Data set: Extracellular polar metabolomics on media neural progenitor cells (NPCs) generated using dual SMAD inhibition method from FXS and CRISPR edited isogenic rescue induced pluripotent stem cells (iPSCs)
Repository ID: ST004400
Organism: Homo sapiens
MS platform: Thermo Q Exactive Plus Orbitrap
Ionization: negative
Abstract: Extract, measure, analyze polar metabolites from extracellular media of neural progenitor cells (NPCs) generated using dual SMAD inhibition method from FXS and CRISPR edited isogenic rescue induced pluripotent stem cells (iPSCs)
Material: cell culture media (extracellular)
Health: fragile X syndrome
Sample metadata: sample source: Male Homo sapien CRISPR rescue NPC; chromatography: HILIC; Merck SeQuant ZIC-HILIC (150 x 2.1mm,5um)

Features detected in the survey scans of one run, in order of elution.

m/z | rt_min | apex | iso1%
153.030 | 13.43 | 5.8e4 | -
232.937 | 13.45 | 6.3e4 | -
199.073 | 13.48 | 8.6e4 | -
79.956 | 13.48 | 7.6e4 | -
114.932 | 13.52 | 2.8e5 | -
94.976 | 13.52 | 1.4e5 | -
132.037 | 13.52 | 5.8e4 | -
117.055 | 13.55 | 7.2e4 | -
133.051 | 13.57 | 3.3e5 | -
172.949 | 13.60 | 1.5e5 | -
173.046 | 13.62 | 2.6e5 | -
172.964 | 13.62 | 1.2e5 | -
132.019 | 13.62 | 1.1e5 | -
158.071 | 13.62 | 8.3e4 | -
185.046 | 13.62 | 8.1e4 | -
220.083 | 13.62 | 7.7e4 | -
180.077 | 13.62 | 6.2e4 | -
94.971 | 13.62 | 6.1e4 | -
117.045 | 13.62 | 5.9e4 | -
212.937 | 13.62 | 5.9e4 | -
155.035 | 13.65 | 7.9e4 | -
142.040 | 13.65 | 7.5e4 | -
118.003 | 13.65 | 6.4e4 | -
149.054 | 13.65 | 5.7e4 | -
133.050 | 13.69 | 3.7e5 | -
370.869 | 13.70 | 3.8e5 | 27
172.964 | 13.72 | 1.2e5 | -
118.050 | 13.72 | 6.8e4 | -
293.891 | 13.74 | 3.6e5 | -
294.888 | 13.74 | 2.2e5 | -
74.992 | 13.77 | 1.9e5 | -
135.011 | 13.79 | 8.1e4 | -
102.027 | 13.79 | 6.1e4 | -
151.061 | 13.81 | 9.7e4 | -
176.082 | 13.81 | 8.6e4 | -
104.024 | 13.81 | 7.8e4 | -
109.003 | 13.81 | 5.7e4 | -
133.051 | 13.84 | 5.6e5 | -
94.003 | 13.84 | 1.7e5 | -
188.057 | 13.84 | 1.7e5 | -
